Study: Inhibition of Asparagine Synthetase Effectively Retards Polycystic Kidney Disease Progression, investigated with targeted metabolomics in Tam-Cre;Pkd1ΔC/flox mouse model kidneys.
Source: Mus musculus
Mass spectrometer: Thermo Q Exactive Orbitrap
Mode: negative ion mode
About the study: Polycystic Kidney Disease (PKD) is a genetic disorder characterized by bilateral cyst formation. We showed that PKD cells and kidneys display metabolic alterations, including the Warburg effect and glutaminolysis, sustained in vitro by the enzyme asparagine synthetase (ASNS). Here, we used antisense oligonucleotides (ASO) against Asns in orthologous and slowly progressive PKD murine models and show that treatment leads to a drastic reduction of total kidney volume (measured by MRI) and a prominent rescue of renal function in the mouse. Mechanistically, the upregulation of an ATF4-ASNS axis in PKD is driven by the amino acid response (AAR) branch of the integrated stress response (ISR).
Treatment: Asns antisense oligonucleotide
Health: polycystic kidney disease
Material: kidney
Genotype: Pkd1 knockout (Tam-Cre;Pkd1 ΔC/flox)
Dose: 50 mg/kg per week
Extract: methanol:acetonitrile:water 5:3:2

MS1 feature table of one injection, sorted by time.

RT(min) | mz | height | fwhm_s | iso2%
3.92 | 372.808 | 1.8e5 | 12 | -
3.92 | 296.829 | 2.2e5 | 12 | -
3.92 | 161.100 | 1.2e5 | 14 | -
3.93 | 136.892 | 5.5e5 | 2 | -
3.93 | 292.837 | 3.6e5 | 13 | -
3.93 | 126.965 | 5.4e5 | 1 | -
3.93 | 83.025 | 2.6e5 | 9 | -
3.93 | 118.933 | 6.4e4 | 19 | -
3.94 | 373.808 | 6.1e4 | 9 | -
3.95 | 339.796 | 1.2e5 | 17 | -
3.95 | 234.820 | 8.5e4 | 8 | -
3.95 | 293.837 | 7.1e4 | 11 | -
3.95 | 94.981 | 5.6e5 | 25 | -
3.95 | 338.795 | 2.1e5 | 16 | -
3.95 | 342.798 | 1.0e5 | 17 | -
3.96 | 126.965 | 5.5e5 | 1 | -
3.96 | 78.919 | 4.6e5 | 51 | -
3.96 | 192.911 | 1.7e5 | 2 | -
3.96 | 272.820 | 7.2e4 | 15 | -
3.96 | 276.820 | 5.5e4 | 12 | -
3.96 | 336.796 | 1.1e5 | 17 | -
3.97 | 318.778 | 5.9e4 | 10 | -
3.97 | 162.893 | 2.2e5 | 2 | -
3.98 | 334.797 | 1.8e5 | 17 | -
3.98 | 236.887 | 5.9e4 | 15 | -
3.98 | 297.829 | 5.3e4 | 12 | -
3.98 | 340.796 | 3.1e5 | 16 | -
3.98 | 338.761 | 6.9e4 | 13 | -
3.99 | 126.965 | 5.6e5 | 3 | -
3.99 | 256.846 | 3.6e5 | 15 | -
3.99 | 394.756 | 6.9e4 | 9 | -
3.99 | 141.017 | 3.2e5 | 1 | -
3.99 | 89.024 | 1.8e5 | 2 | -
4.00 | 337.797 | 2.0e5 | 16 | -
4.00 | 109.041 | 9.1e4 | 4 | -
4.00 | 141.017 | 3.4e5 | 1 | -
4.00 | 341.796 | 5.4e4 | 16 | -
4.01 | 89.024 | 1.8e5 | 1 | -
4.01 | 136.892 | 3.8e5 | 5 | -
4.01 | 314.785 | 8.8e4 | 10 | -
4.02 | 316.779 | 5.4e5 | 10 | -
4.02 | 155.002 | 4.0e5 | 3 | -
4.02 | 156.895 | 1.3e5 | 11 | -
4.02 | 156.921 | 1.1e5 | 13 | -
4.03 | 80.917 | 4.7e5 | 19 | -
4.04 | 89.024 | 1.7e5 | 1 | -
4.04 | 160.893 | 1.7e5 | 2 | -
4.04 | 257.846 | 8.2e4 | 14 | -
4.05 | 162.893 | 2.3e5 | 4 | -
4.06 | 164.896 | 1.0e5 | 38 | -
4.06 | 162.893 | 2.2e5 | 1 | -
4.07 | 121.030 | 8.2e4 | 8 | -
4.08 | 155.002 | 3.7e5 | 2 | -
4.08 | 162.893 | 2.3e5 | 10 | -
4.09 | 126.965 | 5.2e5 | 2 | -
4.10 | 117.929 | 5.3e5 | 2 | -
4.10 | 192.911 | 1.6e5 | 14 | -
4.10 | 155.002 | 3.3e5 | 9 | -
4.12 | 83.025 | 6.1e5 | 7 | -
4.13 | 126.965 | 5.2e5 | 4 | -
4.13 | 270.942 | 1.1e5 | 8 | -
4.13 | 310.935 | 8.4e4 | 7 | -
4.13 | 260.906 | 6.4e4 | 31 | -
4.14 | 99.006 | 3.5e5 | 6 | -
4.14 | 221.121 | 2.0e5 | 6 | -
4.14 | 162.960 | 9.0e4 | 8 | -
4.14 | 246.981 | 1.2e5 | 8 | -
4.14 | 352.946 | 7.3e4 | 6 | -
4.14 | 228.932 | 6.8e4 | 8 | -
4.14 | 232.966 | 5.4e4 | 5 | -
4.14 | 204.971 | 2.0e5 | 10 | -
4.14 | 114.934 | 1.9e5 | 3 | -
4.14 | 100.986 | 1.0e5 | 9 | -
4.14 | 176.984 | 8.4e4 | 9 | -
4.14 | 376.907 | 6.2e4 | 5 | -
4.14 | 392.938 | 6.1e4 | 6 | -
4.15 | 127.001 | 5.3e5 | 6 | -
4.15 | 181.009 | 1.5e5 | 6 | -
4.15 | 112.986 | 1.0e5 | 20 | -
4.15 | 286.974 | 9.2e4 | 9 | -
4.15 | 109.041 | 1.6e5 | 3 | -
4.16 | 121.030 | 7.0e4 | 2 | -
4.17 | 68.014 | 1.7e5 | 6 | -
4.18 | 106.041 | 4.0e5 | 27 | -
4.19 | 117.929 | 4.2e5 | 1 | -
4.19 | 122.036 | 5.4e4 | 3 | -
4.19 | 121.030 | 7.2e4 | 2 | -
4.20 | 117.929 | 4.0e5 | 5 | -
4.21 | 109.041 | 1.9e5 | 5 | -
4.21 | 159.894 | 1.2e5 | 8 | -
4.22 | 126.965 | 5.2e5 | 5 | -
4.22 | 97.041 | 1.9e5 | 13 | -
4.22 | 91.030 | 1.0e5 | 9 | -
4.23 | 127.001 | 3.1e5 | 18 | -
4.23 | 107.025 | 5.5e4 | 5 | -
4.24 | 192.911 | 1.3e5 | 36 | -
4.24 | 121.030 | 7.4e4 | 2 | -
4.26 | 74.025 | 2.4e5 | 12 | -
4.26 | 162.893 | 2.0e5 | 2 | -
4.27 | 65.015 | 1.2e5 | 9 | -
